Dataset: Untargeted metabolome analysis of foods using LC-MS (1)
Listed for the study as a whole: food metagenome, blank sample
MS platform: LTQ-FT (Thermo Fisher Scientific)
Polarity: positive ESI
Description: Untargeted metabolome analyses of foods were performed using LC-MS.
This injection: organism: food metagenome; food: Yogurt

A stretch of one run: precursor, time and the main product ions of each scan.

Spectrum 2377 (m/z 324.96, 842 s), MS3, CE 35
{(162.878, 100) (271.066, 58)}

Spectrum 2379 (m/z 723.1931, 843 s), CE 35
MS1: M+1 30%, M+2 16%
{(220.018, 9) (381.065, 100) (464.116, 5) (548.892, 2) (622.086, 5) (623.055, 9) (625.133, 10) (647.240, 7) (694.647, 2) (704.146, 29)}

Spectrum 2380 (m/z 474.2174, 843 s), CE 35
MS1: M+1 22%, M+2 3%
{(144.888, 6) (162.802, 41) (270.999, 3) (324.217, 9) (324.920, 100) (343.097, 42) (456.135, 7) (465.497, 4)}

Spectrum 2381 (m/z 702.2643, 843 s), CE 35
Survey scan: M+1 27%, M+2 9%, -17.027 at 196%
{(458.424, 3) (529.620, 5) (549.336, 2) (559.520, 3) (570.982, 3) (571.632, 11) (589.696, 6) (642.547, 2) (686.509, 100)}

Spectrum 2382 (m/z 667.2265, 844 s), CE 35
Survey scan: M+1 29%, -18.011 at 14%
{(325.264, 26) (486.888, 100) (504.801, 4) (521.443, 29) (629.243, 11) (648.430, 7) (650.131, 16)}

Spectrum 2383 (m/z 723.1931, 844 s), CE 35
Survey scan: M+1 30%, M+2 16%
{(303.943, 6) (382.443, 21) (383.229, 8) (458.999, 3) (468.209, 34) (486.143, 26) (504.356, 21) (532.982, 4) (538.206, 14) (549.226, 6) (554.927, 7) (566.874, 3) (573.080, 13) (591.343, 4) (618.758, 42) (627.145, 100)}

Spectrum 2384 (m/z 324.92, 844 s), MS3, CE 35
{(162.914, 100)}

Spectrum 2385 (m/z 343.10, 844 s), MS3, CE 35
{(183.191, 23) (306.846, 19) (324.385, 54) (325.061, 100)}

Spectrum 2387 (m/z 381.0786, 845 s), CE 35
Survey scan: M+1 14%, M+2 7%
{(175.100, 16) (266.105, 12) (276.312, 19) (321.891, 18) (363.313, 12) (365.350, 100) (367.374, 7) (372.395, 17)}

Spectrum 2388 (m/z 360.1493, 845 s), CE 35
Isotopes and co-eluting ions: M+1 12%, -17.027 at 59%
{(162.882, 4) (288.745, 4) (306.685, 5) (324.378, 4) (325.011, 18) (342.880, 100)}

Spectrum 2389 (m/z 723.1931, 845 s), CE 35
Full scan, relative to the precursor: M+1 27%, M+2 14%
{(226.739, 10) (381.178, 100) (495.179, 6) (513.714, 17) (549.357, 6) (561.087, 17) (625.079, 18) (694.007, 7)}

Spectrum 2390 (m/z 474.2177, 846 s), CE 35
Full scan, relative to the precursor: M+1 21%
{(144.918, 4) (162.857, 44) (180.970, 3) (270.833, 7) (288.776, 4) (307.211, 3) (325.036, 100) (342.990, 49) (362.908, 4) (377.919, 2) (456.236, 7) (464.804, 2)}

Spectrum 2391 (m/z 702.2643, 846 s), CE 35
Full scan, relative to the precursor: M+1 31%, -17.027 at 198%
{(368.455, 5) (370.226, 5) (372.349, 4) (395.010, 3) (458.314, 6) (466.546, 2) (494.697, 6) (555.480, 3) (571.464, 3) (620.851, 4) (631.040, 14) (642.707, 2) (656.244, 3) (685.017, 4) (686.572, 100)}

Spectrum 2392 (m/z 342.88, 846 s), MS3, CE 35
{(286.322, 25) (324.578, 100)}

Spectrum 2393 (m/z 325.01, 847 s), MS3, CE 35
{(144.648, 100) (162.851, 79)}

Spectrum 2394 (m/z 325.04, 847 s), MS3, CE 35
{(162.902, 88) (289.248, 100)}

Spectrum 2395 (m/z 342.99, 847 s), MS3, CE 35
{(324.821, 100)}

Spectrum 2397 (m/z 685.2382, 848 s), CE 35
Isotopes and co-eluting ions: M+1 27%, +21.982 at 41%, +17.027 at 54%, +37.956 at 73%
{(283.161, 20) (324.949, 15) (343.027, 28) (358.317, 6) (384.223, 5) (486.765, 12) (487.497, 5) (504.852, 25) (665.842, 30) (666.900, 100)}

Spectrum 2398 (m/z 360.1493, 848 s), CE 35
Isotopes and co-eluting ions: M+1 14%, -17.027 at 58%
{(162.819, 2) (325.107, 12) (342.961, 100)}

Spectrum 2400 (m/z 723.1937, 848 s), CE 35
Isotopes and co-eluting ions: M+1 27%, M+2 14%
{(381.276, 100) (492.274, 6) (503.990, 3) (530.121, 10) (542.985, 9) (625.466, 8) (658.439, 2) (677.015, 20) (681.026, 10) (687.047, 4) (696.133, 8) (705.482, 3)}

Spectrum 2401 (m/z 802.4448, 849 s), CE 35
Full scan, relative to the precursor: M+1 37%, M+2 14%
{(226.954, 4) (244.107, 25) (261.055, 3) (281.259, 6) (396.126, 2) (407.424, 4) (460.239, 4) (504.280, 100) (541.223, 13) (559.392, 77) (603.545, 16) (656.661, 4) (673.872, 3) (674.489, 4) (688.794, 4) (784.337, 8) (785.436, 24)}

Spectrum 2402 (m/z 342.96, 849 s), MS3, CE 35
{(163.020, 25) (180.752, 4) (220.898, 16) (324.937, 100)}

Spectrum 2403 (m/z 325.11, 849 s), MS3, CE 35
{(102.838, 96) (139.328, 94) (182.662, 47) (203.616, 68) (288.606, 100) (289.236, 47)}

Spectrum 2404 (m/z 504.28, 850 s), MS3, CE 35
{(152.475, 5) (225.852, 5) (227.337, 3) (244.191, 100) (261.051, 2) (358.437, 5)}

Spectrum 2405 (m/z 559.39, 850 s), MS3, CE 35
{(172.097, 6) (264.362, 4) (281.411, 38) (299.246, 16) (363.044, 3) (389.379, 7) (403.293, 9) (444.388, 19) (460.372, 57) (472.560, 7) (490.476, 4) (524.387, 3) (541.484, 100) (542.756, 7)}

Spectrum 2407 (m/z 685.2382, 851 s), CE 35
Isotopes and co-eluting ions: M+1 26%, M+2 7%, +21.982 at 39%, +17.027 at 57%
{(324.902, 46) (342.930, 61) (438.370, 4) (460.147, 4) (485.650, 9) (486.784, 45) (504.804, 35) (506.160, 4) (513.893, 15) (519.324, 13) (528.634, 10) (534.831, 29) (586.751, 8) (639.417, 11) (640.540, 3) (648.545, 15) (666.895, 100) (667.522, 10)}

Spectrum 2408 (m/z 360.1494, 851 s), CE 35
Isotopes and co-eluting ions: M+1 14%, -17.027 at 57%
{(162.870, 2) (306.701, 12) (324.836, 27) (342.926, 100)}

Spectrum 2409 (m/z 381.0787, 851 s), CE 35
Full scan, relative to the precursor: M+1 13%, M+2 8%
{(218.922, 36) (249.017, 23) (255.105, 8) (261.053, 8) (276.330, 8) (291.200, 74) (292.016, 10) (316.089, 27) (336.710, 47) (343.085, 31) (359.844, 100) (363.236, 30)}

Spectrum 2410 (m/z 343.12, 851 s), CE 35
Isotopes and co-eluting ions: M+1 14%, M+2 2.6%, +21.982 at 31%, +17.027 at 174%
{(175.082, 4) (202.980, 6) (289.066, 2) (306.802, 10) (315.213, 3) (316.279, 3) (324.343, 20) (324.976, 100) (327.159, 65) (327.850, 2) (331.673, 3)}

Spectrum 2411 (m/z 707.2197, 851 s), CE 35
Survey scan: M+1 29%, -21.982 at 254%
{(365.292, 100)}

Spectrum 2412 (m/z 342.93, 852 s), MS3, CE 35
{(180.553, 11) (306.909, 11) (324.836, 100) (325.450, 15)}

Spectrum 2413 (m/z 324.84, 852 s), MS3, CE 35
{(162.965, 100)}

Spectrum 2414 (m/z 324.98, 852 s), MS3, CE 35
{(296.806, 100)}

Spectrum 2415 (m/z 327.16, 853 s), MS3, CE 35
{(321.690, 100)}

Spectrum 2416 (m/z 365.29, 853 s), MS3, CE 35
{(184.903, 5) (202.858, 13) (204.932, 3) (245.267, 16) (305.153, 100) (347.099, 60)}

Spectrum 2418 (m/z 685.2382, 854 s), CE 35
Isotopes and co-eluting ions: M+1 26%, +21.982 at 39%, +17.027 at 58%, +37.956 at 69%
{(324.863, 34) (342.104, 10) (342.869, 88) (435.166, 4) (462.959, 2) (486.967, 23) (504.856, 32) (551.177, 6) (562.044, 3) (566.857, 7) (587.044, 6) (592.542, 3) (595.002, 3) (603.743, 4) (606.120, 5) (648.884, 55) (666.931, 100)}

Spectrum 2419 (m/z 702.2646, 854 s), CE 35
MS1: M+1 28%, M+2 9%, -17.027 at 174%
{(433.099, 23) (481.972, 23) (522.192, 7) (586.169, 36) (603.947, 24) (612.043, 9) (620.330, 8) (643.018, 12) (666.591, 32) (684.312, 100)}

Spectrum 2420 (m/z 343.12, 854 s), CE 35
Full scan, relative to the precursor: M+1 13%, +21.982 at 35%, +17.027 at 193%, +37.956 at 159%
{(103.963, 2) (144.880, 3) (162.956, 9) (180.911, 4) (203.055, 4) (306.889, 3) (324.838, 100) (327.023, 14) (327.734, 6) (337.374, 5)}

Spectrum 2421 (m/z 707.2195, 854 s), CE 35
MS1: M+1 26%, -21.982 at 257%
{(365.159, 100) (535.822, 3)}

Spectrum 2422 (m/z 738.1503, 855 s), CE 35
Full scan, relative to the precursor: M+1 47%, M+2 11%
{(225.121, 5) (330.047, 2) (395.964, 6) (438.106, 8) (456.107, 100) (498.196, 2) (510.018, 5) (537.706, 3) (539.866, 2) (618.939, 6) (678.198, 7) (679.241, 2) (708.134, 2) (720.192, 8) (721.066, 4)}

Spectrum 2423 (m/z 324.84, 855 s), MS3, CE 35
{(126.899, 17) (163.048, 100) (307.086, 36)}

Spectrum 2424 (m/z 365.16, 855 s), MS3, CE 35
{(202.995, 17) (227.215, 3) (245.240, 4) (305.198, 74) (347.119, 100)}

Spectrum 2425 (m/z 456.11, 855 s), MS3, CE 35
{(210.002, 7) (217.120, 8) (258.812, 8) (276.025, 18) (276.971, 22) (294.134, 5) (306.047, 14) (330.905, 21) (332.139, 5) (336.904, 52) (347.993, 2) (349.147, 12) (379.124, 11) (396.180, 2) (397.078, 66) (438.053, 100)}

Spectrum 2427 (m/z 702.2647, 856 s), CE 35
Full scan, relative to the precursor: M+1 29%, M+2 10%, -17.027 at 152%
{(324.937, 22) (547.608, 11) (579.282, 30) (583.219, 9) (588.252, 27) (642.193, 11) (663.954, 9) (684.298, 59) (692.934, 100)}

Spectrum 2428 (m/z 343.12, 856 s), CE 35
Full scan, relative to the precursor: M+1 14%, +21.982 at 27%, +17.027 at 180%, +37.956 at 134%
{(162.890, 8) (180.206, 2) (180.962, 3) (202.936, 3) (324.885, 100) (327.185, 22)}

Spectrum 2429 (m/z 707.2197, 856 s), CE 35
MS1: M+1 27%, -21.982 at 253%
{(365.174, 100)}

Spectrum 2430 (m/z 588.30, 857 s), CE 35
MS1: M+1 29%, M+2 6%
{(285.193, 5) (302.937, 3) (356.422, 3) (358.337, 3) (366.238, 5) (374.233, 4) (384.189, 43) (396.081, 2) (402.130, 100) (544.136, 14) (570.335, 2)}

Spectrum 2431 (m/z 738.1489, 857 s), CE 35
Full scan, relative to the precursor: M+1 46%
{(293.879, 3) (396.188, 11) (397.183, 2) (438.108, 2) (456.123, 100) (536.979, 3) (594.336, 4) (618.498, 5) (619.392, 2) (678.933, 9) (695.212, 9) (702.300, 3) (720.135, 15)}

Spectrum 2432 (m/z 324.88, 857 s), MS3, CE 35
{(127.123, 77) (297.003, 100) (307.264, 15)}

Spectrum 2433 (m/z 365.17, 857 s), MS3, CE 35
{(184.903, 15) (203.072, 16) (245.053, 16) (287.488, 4) (305.184, 100) (335.175, 5) (347.142, 72)}

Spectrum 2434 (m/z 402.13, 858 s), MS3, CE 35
{(285.182, 2) (303.038, 2) (366.287, 2) (374.157, 4) (384.096, 100) (385.041, 4)}

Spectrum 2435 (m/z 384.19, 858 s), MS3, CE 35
{(198.004, 2) (202.026, 5) (267.267, 4) (285.117, 100) (297.106, 2) (325.138, 2) (338.161, 15) (339.159, 4) (349.043, 3) (356.219, 36) (366.144, 84) (367.184, 4)}

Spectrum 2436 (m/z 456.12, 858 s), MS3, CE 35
{(210.989, 3) (233.885, 3) (275.896, 19) (277.008, 21) (288.847, 3) (293.945, 3) (306.164, 2) (313.699, 6) (331.025, 5) (336.799, 51) (378.200, 8) (397.073, 100) (438.000, 28) (438.667, 5)}

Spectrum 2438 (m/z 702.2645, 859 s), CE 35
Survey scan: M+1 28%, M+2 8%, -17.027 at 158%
{(314.666, 9) (343.144, 85) (360.164, 57) (480.086, 22) (495.966, 21) (502.956, 20) (540.215, 19) (570.988, 19) (576.587, 100) (582.339, 44) (591.889, 58) (593.941, 10) (638.747, 18) (642.046, 19) (665.910, 49) (683.958, 22) (684.800, 64)}

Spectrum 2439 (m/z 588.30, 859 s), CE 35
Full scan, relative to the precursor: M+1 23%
{(285.138, 6) (356.207, 3) (366.227, 8) (374.042, 4) (384.139, 41) (402.119, 100) (544.191, 8) (570.258, 2)}

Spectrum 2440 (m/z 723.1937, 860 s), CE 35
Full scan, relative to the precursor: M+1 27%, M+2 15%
{(293.082, 8) (315.120, 19) (381.173, 100) (382.203, 9) (425.187, 7) (468.195, 14) (477.134, 21) (486.118, 24) (504.262, 20) (523.266, 9) (532.081, 7) (553.446, 11) (567.067, 31) (573.208, 11) (577.771, 9) (607.032, 13) (626.132, 18) (627.640, 16) (643.207, 20) (647.785, 7) (659.395, 8) (662.339, 6)}

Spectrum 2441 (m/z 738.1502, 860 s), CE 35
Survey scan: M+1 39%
{(396.196, 12) (438.411, 13) (456.031, 100) (521.642, 6) (537.300, 5) (566.869, 8) (601.163, 3) (619.218, 11) (679.070, 11) (720.343, 14)}

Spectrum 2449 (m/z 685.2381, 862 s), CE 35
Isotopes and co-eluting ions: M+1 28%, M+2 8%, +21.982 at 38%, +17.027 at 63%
{(324.849, 21) (325.848, 82) (342.945, 71) (344.165, 62) (487.201, 67) (487.896, 28) (493.695, 26) (505.785, 17) (544.148, 69) (588.167, 70) (590.228, 21) (613.472, 39) (667.378, 83) (668.126, 100) (669.436, 33)}

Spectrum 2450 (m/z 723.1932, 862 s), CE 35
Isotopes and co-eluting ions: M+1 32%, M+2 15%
{(381.279, 100) (382.258, 41) (425.381, 33) (450.059, 20) (460.162, 42) (469.369, 25) (552.227, 24) (618.788, 12) (626.202, 13)}

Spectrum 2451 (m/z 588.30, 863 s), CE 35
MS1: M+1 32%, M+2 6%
{(285.174, 4) (303.234, 2) (356.198, 3) (366.186, 5) (374.341, 3) (384.168, 46) (402.135, 100) (544.038, 7) (570.284, 2)}
